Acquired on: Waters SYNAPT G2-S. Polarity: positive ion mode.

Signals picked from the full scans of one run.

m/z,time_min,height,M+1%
239.139,3.74,3.3e3,-
134.097,3.74,2.5e3,-
176.107,3.74,1.5e3,-
221.128,3.74,1.1e3,-
263.140,3.74,7.3e2,-
278.134,3.75,1.8e3,-
267.121,3.75,1.8e3,-
148.112,3.75,1.5e3,-
354.161,3.75,1.5e3,-
368.149,3.75,1.4e3,-
195.100,3.75,1.3e3,-
297.168,3.75,1.3e3,-
336.150,3.75,1.2e3,-
181.086,3.75,8.7e2,-
173.133,3.75,8.6e2,-
312.139,3.75,8.3e2,-
325.115,3.75,6.4e2,-
211.144,3.75,6.2e2,-
383.114,3.75,5.7e2,-
305.137,3.75,5.2e2,-
137.096,3.75,4.4e2,-
223.094,3.75,3.9e2,-
481.249,3.77,7.8e3,-
135.117,3.77,7.5e3,14
149.133,3.77,7.0e3,-
153.128,3.77,6.7e3,-
195.138,3.77,5.6e3,16
206.154,3.77,5.6e3,11
308.120,3.77,5.3e3,-
293.136,3.77,5.2e3,-
276.178,3.77,4.4e3,-
463.239,3.77,4.1e3,-
294.129,3.77,3.8e3,15
118.050,3.77,3.5e3,-
495.238,3.77,3.2e3,-
322.123,3.77,2.9e3,-
133.101,3.77,2.7e3,-
235.133,3.77,2.3e3,-
323.184,3.77,2.2e3,-
159.117,3.77,2.2e3,-
